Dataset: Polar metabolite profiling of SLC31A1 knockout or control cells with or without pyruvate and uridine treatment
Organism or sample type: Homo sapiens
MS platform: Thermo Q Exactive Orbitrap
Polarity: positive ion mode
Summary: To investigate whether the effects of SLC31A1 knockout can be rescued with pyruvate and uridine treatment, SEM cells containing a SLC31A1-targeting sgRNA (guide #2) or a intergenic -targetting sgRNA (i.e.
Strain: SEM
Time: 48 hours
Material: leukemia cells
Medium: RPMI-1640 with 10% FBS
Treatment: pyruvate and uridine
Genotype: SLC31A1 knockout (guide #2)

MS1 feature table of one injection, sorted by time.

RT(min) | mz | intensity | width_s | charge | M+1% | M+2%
6.97 | 172.024 | 1.2e5 | 9 | - | - | -
6.97 | 347.107 | 1.2e5 | 12 | - | - | -
6.97 | 261.144 | 1.2e5 | 18 | - | - | -
6.97 | 169.061 | 1.2e5 | 42 | - | - | -
6.97 | 214.032 | 1.1e5 | 9 | - | - | -
6.97 | 341.096 | 1.1e5 | 15 | - | - | -
6.97 | 441.060 | 1.1e5 | 12 | - | - | -
6.97 | 228.098 | 1.0e5 | 12 | - | - | -
6.97 | 227.066 | 1.0e5 | 12 | - | - | -
6.97 | 383.100 | 9.6e4 | 19 | - | - | -
6.97 | 297.107 | 9.4e4 | 12 | - | - | -
6.97 | 306.117 | 8.9e4 | 9 | - | - | -
6.97 | 287.123 | 8.6e4 | 19 | - | - | -
6.97 | 308.097 | 7.4e4 | 12 | - | - | -
6.97 | 482.149 | 6.8e4 | 7 | - | - | -
6.97 | 328.076 | 6.8e4 | 9 | - | - | -
6.97 | 299.075 | 6.7e4 | 9 | - | - | -
6.97 | 357.091 | 6.6e4 | 10 | - | - | -
6.97 | 241.081 | 6.4e4 | 22 | - | - | -
6.97 | 140.034 | 6.4e4 | 12 | - | - | -
6.97 | 331.063 | 6.3e4 | 6 | - | - | -
6.97 | 343.063 | 6.2e4 | 7 | - | - | -
7.00 | 183.076 | 4.3e5 | 18 | - | - | -
7.00 | 190.107 | 3.4e5 | 37 | - | - | -
7.00 | 274.080 | 3.3e5 | 9 | - | - | -
7.00 | 258.072 | 3.2e5 | 9 | - | - | -
7.00 | 116.065 | 3.2e5 | 15 | - | - | -
7.00 | 167.154 | 2.9e5 | 168 | - | - | -
7.00 | 199.071 | 2.8e5 | 12 | - | - | -
7.00 | 182.048 | 2.8e5 | 10 | - | - | -
7.00 | 538.004 | 2.5e5 | 13 | - | - | -
7.00 | 187.108 | 2.5e5 | 13 | - | - | -
7.00 | 306.081 | 2.3e5 | 15 | - | - | -
7.00 | 272.076 | 2.2e5 | 12 | - | - | -
7.00 | 361.123 | 2.2e5 | 12 | - | - | -
7.00 | 433.107 | 2.1e5 | 15 | - | - | -
7.00 | 305.097 | 2.1e5 | 12 | - | - | -
7.00 | 391.086 | 2.0e5 | 16 | - | - | -
7.00 | 401.069 | 1.9e5 | 12 | - | - | -
7.00 | 165.066 | 1.7e5 | 16 | - | - | -
7.00 | 217.118 | 1.6e5 | 25 | - | - | -
7.00 | 233.065 | 1.6e5 | 16 | - | - | -
7.00 | 371.052 | 1.5e5 | 12 | - | - | -
7.00 | 452.074 | 1.4e5 | 12 | - | - | -
7.00 | 431.091 | 1.4e5 | 16 | - | - | -
7.00 | 424.144 | 1.3e5 | 9 | - | - | -
7.00 | 123.097 | 1.2e5 | 15 | - | - | -
7.00 | 362.227 | 1.2e5 | 22 | - | - | -
7.00 | 510.144 | 1.2e5 | 12 | - | - | -
7.00 | 340.112 | 1.1e5 | 13 | - | - | -
7.00 | 373.074 | 1.1e5 | 16 | - | - | -
7.00 | 428.138 | 1.0e5 | 7 | - | - | -
7.00 | 313.102 | 1.0e5 | 33 | - | - | -
7.00 | 379.085 | 1.0e5 | 12 | - | - | -
7.00 | 181.061 | 9.6e4 | 27 | - | - | -
7.00 | 188.055 | 9.5e4 | 16 | - | - | -
7.00 | 317.096 | 9.2e4 | 15 | - | - | -
7.00 | 240.086 | 9.0e4 | 15 | - | - | -
7.00 | 361.075 | 8.8e4 | 12 | - | - | -
7.00 | 410.128 | 8.5e4 | 12 | - | - | -
7.00 | 409.084 | 8.5e4 | 13 | - | - | -
7.00 | 151.050 | 8.4e4 | 13 | - | - | -
7.00 | 258.097 | 8.0e4 | 12 | - | - | -
7.00 | 420.149 | 7.9e4 | 24 | - | - | -
7.00 | 385.072 | 7.7e4 | 15 | - | - | -
7.00 | 314.086 | 7.6e4 | 9 | - | - | -
7.00 | 288.071 | 7.6e4 | 10 | - | - | -
7.00 | 205.118 | 7.6e4 | 10 | - | - | -
7.00 | 388.086 | 7.4e4 | 6 | - | - | -
7.00 | 328.063 | 7.4e4 | 12 | - | - | -
7.00 | 431.076 | 7.3e4 | 9 | - | - | -
7.00 | 466.154 | 7.2e4 | 46 | - | - | -
7.00 | 158.045 | 7.2e4 | 19 | - | - | -
7.00 | 293.086 | 6.3e4 | 6 | - | - | -
7.00 | 415.082 | 6.2e4 | 19 | - | - | -
7.00 | 396.112 | 6.0e4 | 9 | - | - | -
7.00 | 140.071 | 5.9e4 | 16 | - | - | -
7.00 | 423.048 | 5.8e4 | 6 | - | - | -
7.00 | 152.071 | 5.8e4 | 31 | - | - | -
7.00 | 286.091 | 5.7e4 | 16 | - | - | -
7.00 | 344.107 | 5.5e4 | 15 | - | - | -
7.00 | 374.107 | 5.2e4 | 6 | - | - | -
7.00 | 75.100 | 4.6e4 | 19 | - | - | -
7.02 | 160.133 | 2.9e5 | 13 | - | - | -
7.02 | 154.050 | 2.2e5 | 16 | - | - | -
7.02 | 320.077 | 2.0e5 | 12 | - | - | -
7.02 | 345.080 | 1.9e5 | 67 | - | - | -
7.02 | 146.081 | 1.7e5 | 18 | - | - | -
7.02 | 403.085 | 1.7e5 | 13 | - | - | -
7.02 | 442.098 | 1.2e5 | 22 | - | - | -
7.02 | 480.114 | 1.1e5 | 25 | - | - | -
7.02 | 166.050 | 8.9e4 | 48 | - | - | -
7.02 | 155.010 | 8.7e4 | 10 | - | - | -
7.02 | 329.086 | 8.4e4 | 21 | - | - | -
7.02 | 367.004 | 8.4e4 | 9 | - | - | -
7.02 | 434.127 | 7.7e4 | 18 | - | - | -
7.02 | 136.039 | 6.9e4 | 48 | - | - | -
7.02 | 115.123 | 6.4e4 | 49 | - | - | -
7.02 | 159.113 | 6.3e4 | 24 | - | - | -
7.02 | 218.102 | 5.8e4 | 54 | - | - | -
7.02 | 245.113 | 5.0e4 | 15 | - | - | -
7.04 | 116.103 | 3.4e5 | 7 | - | - | -
7.04 | 463.088 | 2.6e5 | 18 | 1 | 25 | -
7.04 | 126.055 | 1.1e5 | 89 | - | - | -
7.04 | 274.092 | 6.3e4 | 21 | - | - | -
7.04 | 384.102 | 4.8e4 | 12 | - | - | -
7.07 | 116.038 | 3.8e5 | 10 | - | - | -
7.07 | 485.070 | 1.2e5 | 16 | - | - | -
7.07 | 462.160 | 1.2e5 | 22 | - | - | -
7.07 | 326.107 | 1.0e5 | 16 | - | - | -
7.07 | 275.076 | 8.9e4 | 36 | - | - | -
7.07 | 219.019 | 8.6e4 | 15 | - | - | -
7.07 | 102.057 | 6.9e4 | 13 | - | - | -
7.07 | 175.090 | 6.9e4 | 184 | - | - | -
7.07 | 512.160 | 6.7e4 | 13 | - | - | -
7.09 | 138.055 | 1.6e5 | 43 | - | - | -
7.09 | 215.102 | 1.2e5 | 21 | - | - | -
7.09 | 327.069 | 9.1e4 | 37 | - | - | -
7.09 | 318.080 | 7.9e4 | 64 | - | - | -
7.09 | 244.093 | 7.8e4 | 42 | - | - | -
7.09 | 434.110 | 6.9e4 | 12 | - | - | -
7.09 | 135.055 | 6.3e4 | 37 | - | - | -
7.09 | 487.107 | 6.3e4 | 15 | - | - | -
7.09 | 202.180 | 6.2e4 | 43 | - | - | -
7.09 | 340.122 | 5.8e4 | 36 | - | - | -
7.12 | 191.103 | 3.8e5 | 19 | - | - | -
7.12 | 157.097 | 3.7e5 | 18 | - | - | -
7.12 | 183.029 | 2.4e5 | 21 | - | - | -
7.12 | 143.154 | 1.2e5 | 22 | - | - | -
7.12 | 582.145 | 1.0e5 | 13 | - | - | -
7.12 | 165.113 | 1.0e5 | 64 | - | - | -
7.12 | 211.071 | 9.8e4 | 36 | - | - | -
7.12 | 179.081 | 9.5e4 | 25 | - | - | -
7.12 | 304.149 | 8.9e4 | 16 | - | - | -
7.12 | 194.102 | 8.5e4 | 21 | - | - | -
7.12 | 417.064 | 8.5e4 | 21 | - | - | -
7.12 | 96.044 | 8.1e4 | 165 | - | - | -
7.12 | 310.175 | 8.1e4 | 12 | - | - | -
7.12 | 199.060 | 7.8e4 | 15 | - | - | -
7.12 | 229.199 | 7.4e4 | 52 | - | - | -
7.12 | 376.133 | 7.4e4 | 18 | - | - | -
7.12 | 114.055 | 6.0e4 | 60 | - | - | -
7.12 | 113.071 | 5.2e4 | 46 | - | - | -
7.12 | 447.111 | 4.6e4 | 12 | - | - | -
7.14 | 176.092 | 2.7e5 | 21 | - | - | -
7.14 | 648.191 | 1.1e5 | 10 | - | - | -
7.14 | 149.044 | 1.0e5 | 16 | - | - | -
7.14 | 144.138 | 9.8e4 | 27 | - | - | -
7.14 | 213.160 | 8.5e4 | 419 | - | - | -
7.14 | 198.048 | 5.9e4 | 16 | - | - | -
7.14 | 127.061 | 5.3e4 | 9 | - | - | -
7.14 | 71.012 | 4.4e4 | 10 | - | - | -
7.17 | 555.109 | 2.2e5 | 15 | - | - | -
7.17 | 113.023 | 1.1e5 | 24 | - | - | -
7.17 | 155.034 | 1.1e5 | 30 | - | - | -
7.17 | 490.154 | 9.9e4 | 13 | - | - | -
7.17 | 95.060 | 7.3e4 | 64 | - | - | -
7.17 | 87.044 | 6.4e4 | 6 | - | - | -
7.17 | 207.124 | 6.3e4 | 10 | - | - | -
7.19 | 116.037 | 3.8e5 | 10 | - | - | -
7.19 | 209.044 | 2.6e5 | 18 | - | - | -
7.19 | 289.072 | 2.0e5 | 27 | - | - | -
7.19 | 116.077 | 1.5e5 | 22 | - | - | -
7.19 | 185.044 | 1.5e5 | 15 | - | - | -
7.19 | 158.092 | 1.4e5 | 16 | - | - | -
7.19 | 116.105 | 1.3e5 | 6 | - | - | -
7.19 | 389.122 | 1.3e5 | 36 | - | - | -
7.19 | 391.122 | 9.7e4 | 24 | - | - | -
7.19 | 533.131 | 9.7e4 | 18 | - | - | -
7.19 | 228.086 | 7.8e4 | 18 | - | - | -
7.19 | 179.034 | 7.4e4 | 16 | - | - | -
7.19 | 242.158 | 6.9e4 | 12 | - | - | -
7.19 | 703.005 | 6.6e4 | 18 | - | - | -
7.19 | 170.117 | 6.6e4 | 67 | - | - | -
7.19 | 554.113 | 6.4e4 | 7 | - | - | -
7.19 | 121.087 | 6.1e4 | 13 | - | - | -
7.22 | 308.133 | 4.3e5 | 31 | - | - | -
7.22 | 261.060 | 2.6e5 | 30 | - | - | -
7.22 | 279.070 | 2.1e5 | 25 | - | - | -
7.22 | 141.018 | 1.8e5 | 21 | - | - | -
7.22 | 173.044 | 1.4e5 | 18 | - | - | -
7.22 | 160.097 | 9.2e4 | 46 | - | - | -
7.22 | 116.056 | 8.8e4 | 15 | - | - | -
7.22 | 348.100 | 6.5e4 | 31 | - | - | -
7.22 | 198.149 | 4.8e4 | 13 | - | - | -
7.24 | 319.063 | 2.9e5 | 30 | - | - | -
7.24 | 367.048 | 2.1e5 | 28 | - | - | -
7.24 | 383.136 | 2.0e5 | 37 | - | - | -
7.24 | 389.030 | 1.2e5 | 24 | - | - | -
7.24 | 515.119 | 8.3e4 | 12 | - | - | -
7.24 | 115.050 | 7.3e4 | 54 | - | - | -
7.24 | 652.185 | 6.5e4 | 13 | - | - | -
7.24 | 158.165 | 4.5e4 | 12 | - | - | -
7.27 | 241.154 | 3.8e5 | 21 | - | - | -
7.27 | 301.031 | 1.0e5 | 30 | - | - | -
7.27 | 184.181 | 6.1e4 | 60 | - | - | -
7.29 | 119.049 | 3.5e5 | 15 | - | - | -
7.29 | 347.096 | 3.5e5 | 64 | - | - | -
7.29 | 147.044 | 3.0e5 | 16 | - | - | -
7.29 | 189.123 | 2.1e5 | 16 | - | - | -
